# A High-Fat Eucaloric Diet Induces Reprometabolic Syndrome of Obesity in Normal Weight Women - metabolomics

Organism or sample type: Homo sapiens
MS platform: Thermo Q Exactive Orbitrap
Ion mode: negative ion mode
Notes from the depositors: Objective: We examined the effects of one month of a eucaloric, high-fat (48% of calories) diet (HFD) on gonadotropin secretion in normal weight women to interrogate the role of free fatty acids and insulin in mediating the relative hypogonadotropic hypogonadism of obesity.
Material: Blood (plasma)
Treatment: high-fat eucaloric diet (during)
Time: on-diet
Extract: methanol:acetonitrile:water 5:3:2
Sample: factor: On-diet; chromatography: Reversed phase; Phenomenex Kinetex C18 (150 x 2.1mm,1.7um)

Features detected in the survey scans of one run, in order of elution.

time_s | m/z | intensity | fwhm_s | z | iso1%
237 | 278.930 | 4.3e4 | 10 | - | -
238 | 240.910 | 2.4e4 | 3 | - | -
239 | 310.902 | 8.4e4 | 9 | - | -
239 | 316.890 | 5.9e4 | 20 | - | -
239 | 197.902 | 4.8e4 | 3 | - | -
239 | 312.898 | 4.4e4 | 6 | - | -
239 | 156.004 | 2.7e4 | 5 | - | -
239 | 134.059 | 2.3e4 | 2 | - | -
239 | 271.023 | 2.7e4 | 5 | - | -
240 | 98.954 | 8.7e4 | 12 | - | -
240 | 200.057 | 4.4e4 | 14 | - | -
240 | 108.038 | 2.9e4 | 4 | - | -
240 | 164.926 | 2.5e4 | 5 | - | -
240 | 229.084 | 2.5e4 | 3 | - | -
240 | 84.021 | 3.7e4 | 22 | - | -
240 | 135.038 | 3.4e4 | 16 | - | -
241 | 148.918 | 6.4e4 | 10 | - | -
241 | 117.066 | 4.8e4 | 17 | - | -
241 | 106.043 | 4.7e4 | 5 | - | -
241 | 215.846 | 3.8e4 | 9 | - | -
241 | 117.003 | 2.1e4 | 4 | - | -
241 | 243.909 | 2.4e5 | 19 | - | -
241 | 156.998 | 5.1e4 | 21 | - | -
241 | 188.949 | 4.0e4 | 6 | - | -
241 | 116.940 | 3.7e4 | 7 | - | -
241 | 171.946 | 3.6e4 | 4 | - | -
241 | 136.990 | 3.4e4 | 22 | - | -
241 | 115.006 | 3.3e4 | 26 | - | -
241 | 159.981 | 2.9e4 | 1 | - | -
241 | 138.889 | 3.1e4 | 13 | - | -
242 | 106.043 | 5.3e4 | 5 | - | -
242 | 125.071 | 4.9e4 | 14 | - | -
242 | 207.088 | 3.9e4 | 25 | - | -
242 | 199.073 | 3.2e4 | 4 | - | -
242 | 132.038 | 2.3e4 | 3 | - | -
242 | 78.958 | 8.8e4 | 19 | - | -
242 | 129.003 | 4.9e4 | 20 | - | -
242 | 117.931 | 4.7e4 | 9 | - | -
242 | 98.043 | 3.9e4 | 20 | - | -
242 | 85.039 | 3.2e4 | 8 | - | -
242 | 102.932 | 3.1e4 | 5 | - | -
242 | 218.068 | 3.0e4 | 3 | - | -
242 | 243.100 | 2.9e4 | 8 | - | -
242 | 185.046 | 2.9e4 | 6 | - | -
243 | 316.779 | 3.3e5 | 5 | 1 | 35
243 | 214.859 | 3.0e5 | 11 | - | -
243 | 196.885 | 2.5e5 | 13 | - | -
243 | 292.837 | 2.2e5 | 8 | - | -
243 | 132.899 | 1.9e5 | 10 | - | -
243 | 338.795 | 1.8e5 | 15 | - | -
243 | 337.797 | 1.4e5 | 16 | - | -
243 | 334.798 | 1.3e5 | 14 | - | -
243 | 230.909 | 1.2e5 | 16 | - | -
243 | 154.974 | 1.2e5 | 8 | - | -
243 | 137.891 | 1.1e5 | 10 | - | -
243 | 196.894 | 9.5e4 | 11 | - | -
243 | 336.796 | 8.8e4 | 16 | - | -
243 | 199.850 | 7.4e4 | 10 | - | -
243 | 234.820 | 7.3e4 | 5 | - | -
243 | 162.967 | 6.3e4 | 6 | - | -
243 | 114.935 | 6.1e4 | 11 | - | -
243 | 299.776 | 4.8e4 | 9 | - | -
243 | 217.073 | 4.7e4 | 11 | - | -
243 | 123.901 | 4.6e4 | 14 | - | -
243 | 181.072 | 4.5e4 | 19 | - | -
243 | 341.796 | 4.4e4 | 13 | - | -
243 | 394.756 | 4.3e4 | 3 | - | -
243 | 276.820 | 4.3e4 | 6 | - | -
243 | 230.105 | 4.2e4 | 5 | - | -
243 | 123.038 | 3.9e4 | 16 | - | -
243 | 177.041 | 3.8e4 | 19 | - | -
243 | 297.829 | 3.8e4 | 11 | - | -
243 | 196.072 | 3.8e4 | 16 | - | -
243 | 165.934 | 3.6e4 | 9 | - | -
243 | 125.928 | 3.5e4 | 15 | - | -
243 | 197.885 | 3.5e4 | 8 | - | -
243 | 176.894 | 3.5e4 | 17 | - | -
243 | 203.004 | 3.4e4 | 7 | - | -
243 | 220.084 | 3.1e4 | 13 | - | -
243 | 226.073 | 2.9e4 | 11 | - | -
243 | 161.936 | 2.8e4 | 2 | - | -
243 | 143.915 | 2.8e4 | 13 | - | -
243 | 109.003 | 2.7e4 | 4 | - | -
243 | 151.070 | 2.6e4 | 5 | - | -
243 | 198.905 | 2.5e4 | 4 | - | -
243 | 200.858 | 2.3e5 | 11 | - | -
243 | 116.923 | 2.2e5 | 10 | - | -
243 | 174.946 | 2.1e5 | 20 | - | -
243 | 218.852 | 1.6e5 | 10 | - | -
243 | 244.924 | 1.1e5 | 19 | 1 | 27
243 | 197.903 | 6.8e4 | 10 | - | -
243 | 274.884 | 6.5e4 | 17 | - | -
243 | 314.785 | 6.1e4 | 5 | - | -
243 | 201.858 | 5.5e4 | 11 | - | -
243 | 116.961 | 5.2e4 | 11 | - | -
243 | 158.035 | 4.6e4 | 15 | - | -
243 | 182.961 | 4.6e4 | 18 | - | -
243 | 206.961 | 4.5e4 | 10 | - | -
243 | 122.024 | 4.2e4 | 28 | - | -
243 | 315.771 | 3.7e4 | 3 | - | -
243 | 160.917 | 3.6e4 | 22 | - | -
243 | 232.084 | 3.6e4 | 16 | - | -
243 | 113.071 | 3.6e4 | 17 | - | -
243 | 215.859 | 3.5e4 | 8 | - | -
243 | 196.910 | 3.3e4 | 4 | - | -
243 | 164.065 | 3.3e4 | 6 | - | -
243 | 276.879 | 3.2e4 | 13 | - | -
243 | 256.927 | 3.2e4 | 16 | - | -
243 | 372.809 | 3.2e4 | 12 | - | -
243 | 113.925 | 3.1e4 | 7 | - | -
243 | 92.013 | 3.0e4 | 7 | - | -
243 | 77.013 | 2.7e4 | 8 | - | -
243 | 112.998 | 2.5e4 | 8 | - | -
243 | 164.934 | 6.4e4 | 16 | - | -
243 | 262.819 | 4.0e4 | 15 | - | -
243 | 242.105 | 2.6e4 | 4 | - | -
244 | 340.796 | 2.1e5 | 16 | - | -
244 | 342.799 | 8.7e4 | 14 | - | -
244 | 300.900 | 3.2e4 | 19 | - | -
244 | 278.836 | 3.8e4 | 4 | - | -
244 | 202.903 | 3.4e4 | 11 | - | -
244 | 218.858 | 2.5e4 | 3 | - | -
245 | 179.093 | 3.0e4 | 3 | - | -
246 | 201.904 | 3.2e4 | 14 | - | -
246 | 276.896 | 2.3e4 | 4 | - | -
246 | 139.061 | 4.0e4 | 17 | - | -
246 | 212.937 | 2.8e4 | 15 | - | -
246 | 116.936 | 2.5e4 | 6 | - | -
247 | 137.046 | 9.0e4 | 20 | - | -
247 | 117.020 | 5.8e4 | 10 | - | -
247 | 124.039 | 4.5e4 | 25 | - | -
247 | 142.061 | 3.5e4 | 12 | - | -
247 | 129.045 | 2.9e4 | 5 | - | -
247 | 108.027 | 2.9e4 | 2 | - | -
247 | 208.072 | 2.8e4 | 10 | - | -
247 | 272.959 | 2.3e4 | 2 | - | -
247 | 115.002 | 2.2e4 | 5 | - | -
247 | 221.068 | 2.0e4 | 2 | - | -
247 | 130.982 | 2.8e5 | 15 | 1 | 15
247 | 240.933 | 2.7e5 | 17 | - | -
247 | 210.958 | 1.9e5 | 16 | - | -
247 | 209.961 | 1.6e5 | 15 | - | -
247 | 114.987 | 1.1e5 | 17 | - | -
247 | 339.796 | 1.1e5 | 16 | - | -
247 | 162.954 | 8.4e4 | 12 | - | -
247 | 254.949 | 8.1e4 | 16 | - | -
247 | 134.959 | 8.0e4 | 11 | - | -
247 | 184.903 | 7.7e4 | 11 | - | -
247 | 241.933 | 5.7e4 | 15 | - | -
247 | 242.930 | 5.3e4 | 22 | - | -
247 | 85.039 | 3.9e4 | 18 | - | -
247 | 198.918 | 3.7e4 | 6 | - | -
247 | 202.026 | 3.1e4 | 6 | - | -
247 | 102.987 | 3.0e4 | 6 | - | -
247 | 238.989 | 2.5e4 | 8 | - | -
247 | 144.998 | 1.5e5 | 17 | - | -
247 | 285.990 | 1.1e5 | 11 | - | -
247 | 224.974 | 9.9e4 | 15 | - | -
247 | 223.976 | 8.1e4 | 14 | - | -
247 | 242.911 | 3.8e4 | 14 | - | -
247 | 231.909 | 3.7e4 | 9 | - | -
247 | 148.949 | 3.6e4 | 19 | - | -
247 | 259.819 | 2.6e4 | 10 | - | -
247 | 199.073 | 2.5e4 | 5 | - | -
247 | 108.038 | 2.3e4 | 4 | - | -
248 | 159.978 | 1.7e5 | 14 | - | -
248 | 96.976 | 8.4e4 | 4 | - | -
248 | 336.957 | 3.7e4 | 8 | - | -
248 | 156.962 | 3.6e4 | 6 | - | -
248 | 165.066 | 3.1e4 | 10 | - | -
248 | 174.991 | 2.4e5 | 22 | - | -
248 | 173.994 | 1.7e5 | 22 | 1 | 13
248 | 116.924 | 1.5e5 | 9 | - | -
248 | 236.992 | 1.4e5 | 12 | - | -
248 | 154.061 | 1.4e5 | 25 | - | -
248 | 194.981 | 6.8e4 | 11 | - | -
248 | 169.061 | 6.6e4 | 14 | - | -
248 | 134.896 | 6.5e4 | 3 | - | -
248 | 194.056 | 5.9e4 | 4 | - | -
248 | 162.967 | 5.3e4 | 6 | - | -
248 | 262.881 | 5.0e4 | 13 | - | -
248 | 204.904 | 4.8e4 | 17 | - | -
248 | 150.889 | 4.3e4 | 25 | - | -
248 | 117.003 | 4.0e4 | 13 | - | -
248 | 167.045 | 3.8e4 | 18 | - | -
248 | 218.068 | 3.7e4 | 3 | - | -
248 | 206.068 | 3.6e4 | 5 | - | -
248 | 140.939 | 3.4e4 | 17 | - | -
248 | 234.885 | 3.3e4 | 2 | - | -
248 | 102.932 | 3.3e4 | 4 | - | -
248 | 123.030 | 3.1e4 | 23 | - | -
248 | 258.943 | 3.1e4 | 12 | - | -
248 | 163.050 | 2.9e4 | 10 | - | -
248 | 164.065 | 2.6e4 | 3 | - | -
248 | 142.943 | 2.6e4 | 5 | - | -
248 | 122.043 | 2.3e4 | 7 | - | -
248 | 145.999 | 2.1e4 | 2 | - | -
249 | 198.905 | 2.0e4 | 5 | - | -
250 | 133.922 | 4.0e4 | 22 | - | -
250 | 121.003 | 3.0e4 | 24 | - | -
250 | 286.998 | 2.6e4 | 6 | - | -
251 | 180.912 | 1.9e4 | 2 | - | -
251 | 234.872 | 2.4e5 | 41 | - | -
251 | 217.003 | 2.1e5 | 13 | - | -
251 | 118.965 | 1.6e5 | 14 | - | -
251 | 180.965 | 1.5e5 | 12 | 1 | 12
251 | 96.976 | 9.6e4 | 3 | - | -
251 | 149.035 | 5.4e4 | 23 | - | -
251 | 152.970 | 5.3e4 | 12 | - | -
251 | 90.970 | 5.3e4 | 9 | - | -
251 | 196.905 | 4.4e4 | 15 | - | -
251 | 192.964 | 3.0e4 | 12 | - | -
251 | 209.068 | 2.9e4 | 10 | - | -
251 | 214.896 | 2.7e4 | 13 | - | -
251 | 218.068 | 2.6e4 | 6 | - | -
251 | 131.043 | 2.6e4 | 3 | - | -
251 | 241.870 | 2.2e4 | 13 | - | -
252 | 238.870 | 2.7e5 | 40 | - | -
252 | 239.871 | 1.5e5 | 40 | - | -
252 | 246.886 | 9.4e4 | 15 | - | -
252 | 238.954 | 8.5e4 | 15 | - | -
252 | 256.910 | 6.7e4 | 16 | - | -
252 | 178.932 | 6.3e4 | 12 | - | -
252 | 260.902 | 6.0e4 | 10 | - | -
252 | 172.885 | 5.6e4 | 11 | - | -
252 | 260.942 | 3.5e4 | 8 | - | -
252 | 338.919 | 2.8e4 | 9 | - | -
252 | 258.906 | 2.5e4 | 13 | - | -
252 | 253.866 | 2.2e4 | 4 | - | -
252 | 274.957 | 3.2e4 | 7 | - | -
252 | 255.233 | 2.3e4 | 4 | - | -
252 | 272.959 | 2.2e4 | 4 | - | -
252 | 270.926 | 2.1e4 | 8 | - | -
253 | 242.873 | 1.5e5 | 41 | - | -
253 | 150.937 | 6.6e4 | 14 | - | -
253 | 190.888 | 3.9e4 | 20 | - | -
253 | 178.948 | 3.6e4 | 12 | - | -
253 | 184.072 | 2.4e4 | 14 | - | -
253 | 318.930 | 2.3e4 | 10 | - | -
253 | 104.034 | 2.0e4 | 7 | - | -
254 | 96.027 | 2.4e4 | 8 | - | -
254 | 131.045 | 2.2e4 | 6 | - | -
254 | 96.976 | 8.1e4 | 2 | - | -
254 | 132.981 | 6.9e4 | 16 | - | -
254 | 182.056 | 6.0e4 | 18 | - | -
254 | 69.016 | 4.4e4 | 9 | - | -
254 | 167.056 | 4.2e4 | 26 | - | -
254 | 172.996 | 2.9e4 | 7 | - | -
254 | 178.942 | 2.5e4 | 14 | - | -
254 | 190.928 | 2.4e4 | 11 | - | -
254 | 182.950 | 2.0e4 | 4 | - | -
254 | 142.928 | 1.8e4 | 8 | - | -
255 | 237.871 | 2.4e5 | 41 | - | -
255 | 140.045 | 2.3e5 | 25 | - | -
255 | 152.045 | 2.0e5 | 25 | - | -
255 | 224.938 | 1.9e5 | 15 | - | -
255 | 236.870 | 1.5e5 | 39 | - | -
255 | 112.039 | 8.9e4 | 25 | - | -
255 | 200.880 | 7.6e4 | 15 | - | -
255 | 196.943 | 7.2e4 | 14 | - | -
255 | 168.948 | 4.4e4 | 17 | - | -
255 | 210.900 | 3.2e4 | 16 | - | -
255 | 256.820 | 3.1e4 | 10 | - | -
255 | 254.865 | 3.0e4 | 26 | - | -
255 | 221.068 | 2.8e4 | 9 | - | -
255 | 116.914 | 2.6e4 | 7 | - | -
255 | 252.970 | 2.4e4 | 3 | - | -
255 | 348.998 | 2.4e4 | 3 | - | -
255 | 171.138 | 2.4e4 | 15 | - | -
255 | 288.899 | 2.3e4 | 6 | - | -
255 | 189.041 | 2.2e4 | 9 | - | -
255 | 286.998 | 2.2e4 | 5 | - | -
255 | 176.959 | 2.1e4 | 8 | - | -
255 | 185.056 | 1.9e4 | 2 | - | -
255 | 102.987 | 1.9e4 | 3 | - | -
255 | 126.904 | 1.9e4 | 2 | - | -
255 | 102.932 | 1.8e4 | 2 | - | -
255 | 184.889 | 2.5e4 | 23 | - | -
255 | 187.888 | 2.3e4 | 12 | - | -
255 | 116.936 | 1.6e4 | 5 | - | -
255 | 111.007 | 1.4e4 | 2 | - | -
255 | 143.915 | 2.0e4 | 5 | - | -
256 | 116.941 | 2.1e4 | 10 | - | -
256 | 259.819 | 2.0e4 | 8 | - | -
256 | 138.018 | 1.8e4 | 3 | - | -
256 | 196.910 | 1.8e4 | 4 | - | -
257 | 232.084 | 1.6e4 | 3 | - | -
257 | 87.027 | 1.2e4 | 4 | - | -
258 | 260.818 | 2.2e4 | 6 | - | -
258 | 174.863 | 1.8e4 | 4 | - | -
258 | 165.066 | 1.6e4 | 3 | - | -
258 | 192.890 | 1.3e4 | 4 | - | -
258 | 115.943 | 1.3e4 | 3 | - | -
258 | 273.883 | 2.1e4 | 1 | - | -
259 | 131.045 | 2.7e4 | 3 | - | -
259 | 184.915 | 1.7e4 | 3 | - | -
259 | 253.987 | 2.1e4 | 13 | - | -
260 | 176.894 | 1.7e4 | 6 | - | -
260 | 136.039 | 1.6e4 | 14 | - | -
260 | 302.916 | 1.6e4 | 7 | - | -
260 | 212.961 | 1.4e4 | 4 | - | -
260 | 210.921 | 1.3e4 | 4 | - | -
260 | 183.934 | 2.0e4 | 8 | - | -
260 | 139.943 | 2.0e4 | 10 | - | -
260 | 196.910 | 1.9e4 | 8 | - | -
260 | 292.946 | 1.7e4 | 12 | - | -
260 | 269.983 | 1.7e4 | 8 | - | -
260 | 270.926 | 1.7e4 | 4 | - | -
260 | 255.233 | 1.6e4 | 6 | - | -
260 | 116.924 | 1.1e5 | 8 | - | -
260 | 214.948 | 1.7e4 | 25 | - | -
260 | 113.925 | 1.6e4 | 16 | - | -
260 | 400.763 | 1.6e4 | 6 | - | -
260 | 186.051 | 1.3e4 | 4 | - | -
262 | 255.866 | 1.8e4 | 23 | - | -
262 | 288.899 | 1.3e4 | 2 | - | -
262 | 115.943 | 1.3e4 | 5 | - | -
262 | 159.030 | 1.7e4 | 8 | - | -
262 | 187.097 | 1.6e4 | 5 | - | -
264 | 125.071 | 1.6e4 | 8 | - | -
264 | 146.045 | 1.4e4 | 3 | - | -
264 | 200.067 | 1.3e4 | 18 | - | -
264 | 192.041 | 1.3e4 | 7 | - | -
264 | 217.073 | 1.2e4 | 3 | - | -
265 | 198.052 | 1.6e4 | 9 | - | -
265 | 135.038 | 1.5e4 | 13 | - | -
265 | 99.990 | 1.5e4 | 3 | - | -
265 | 190.073 | 1.5e4 | 5 | - | -
265 | 218.068 | 1.4e4 | 4 | - | -
265 | 163.050 | 1.3e4 | 5 | - | -
265 | 183.052 | 1.3e4 | 3 | - | -
265 | 192.890 | 1.3e4 | 4 | - | -
265 | 172.965 | 1.3e4 | 2 | - | -
265 | 137.023 | 1.2e4 | 3 | - | -
265 | 93.044 | 1.2e4 | 10 | - | -
265 | 223.083 | 1.2e4 | 3 | - | -
265 | 221.068 | 1.2e4 | 3 | - | -
265 | 198.905 | 1.2e4 | 3 | - | -
265 | 155.056 | 1.2e4 | 26 | - | -
265 | 201.077 | 1.2e4 | 2 | - | -
265 | 189.888 | 1.2e4 | 7 | - | -
265 | 210.052 | 1.2e4 | 3 | - | -
265 | 129.018 | 1.2e4 | 25 | - | -
265 | 171.077 | 1.2e4 | 3 | - | -
265 | 77.013 | 1.1e4 | 6 | - | -
267 | 341.796 | 1.1e4 | 2 | - | -
267 | 127.075 | 1.3e4 | 3 | - | -
267 | 116.914 | 1.2e4 | 3 | - | -
267 | 90.026 | 1.2e4 | 4 | - | -
268 | 100.998 | 1.8e5 | 2 | - | -
269 | 117.931 | 1.3e4 | 28 | - | -
269 | 145.086 | 1.3e4 | 21 | - | -
269 | 184.036 | 1.1e4 | 18 | - | -
269 | 135.044 | 1.1e4 | 2 | - | -
269 | 150.001 | 1.1e4 | 6 | - | -
269 | 250.867 | 2.1e4 | 19 | - | -
269 | 151.025 | 1.4e4 | 13 | - | -
269 | 172.965 | 1.3e4 | 4 | - | -
269 | 147.920 | 1.2e4 | 6 | - | -
269 | 112.022 | 1.1e4 | 5 | - | -
269 | 272.861 | 2.7e4 | 18 | - | -
269 | 161.011 | 1.5e4 | 30 | - | -
269 | 266.862 | 1.5e4 | 24 | - | -
269 | 274.863 | 1.3e4 | 4 | - | -
269 | 259.819 | 1.1e4 | 6 | - | -
269 | 142.040 | 1.1e4 | 4 | - | -
270 | 268.860 | 1.1e4 | 7 | - | -
270 | 222.955 | 9.8e3 | 4 | - | -
271 | 252.865 | 1.4e4 | 17 | - | -
271 | 258.868 | 1.4e4 | 12 | - | -
271 | 125.928 | 1.2e4 | 13 | - | -
271 | 253.987 | 1.1e4 | 2 | - | -
271 | 102.955 | 1.1e4 | 3 | - | -
271 | 253.866 | 2.4e4 | 26 | - | -
271 | 149.054 | 1.1e4 | 5 | - | -
271 | 172.885 | 1.0e4 | 3 | - | -
272 | 137.023 | 1.2e4 | 31 | - | -
272 | 256.866 | 3.9e4 | 33 | - | -
272 | 270.860 | 2.2e4 | 20 | - | -
272 | 83.026 | 2.0e4 | 18 | - | -
272 | 172.965 | 1.3e4 | 2 | - | -
272 | 184.915 | 1.3e4 | 7 | - | -
272 | 88.039 | 1.2e4 | 12 | - | -
272 | 139.061 | 1.1e4 | 4 | - | -
272 | 192.077 | 1.0e4 | 8 | - | -
272 | 177.967 | 1.0e4 | 8 | - | -
272 | 176.057 | 9.9e3 | 3 | - | -
272 | 242.943 | 9.9e3 | 5 | - | -
272 | 155.070 | 9.7e3 | 6 | - | -
273 | 131.035 | 2.5e4 | 4 | - | -
273 | 163.050 | 1.0e4 | 2 | - | -
275 | 269.983 | 9.6e3 | 13 | - | -
275 | 269.861 | 1.8e4 | 22 | - | -
275 | 221.068 | 1.2e4 | 7 | - | -
275 | 137.966 | 9.6e3 | 14 | - | -
275 | 115.943 | 9.5e3 | 4 | - | -
276 | 190.062 | 1.1e4 | 7 | - | -
276 | 176.894 | 1.1e4 | 11 | - | -
277 | 133.013 | 1.3e4 | 12 | - | -
277 | 100.022 | 1.1e4 | 12 | - | -
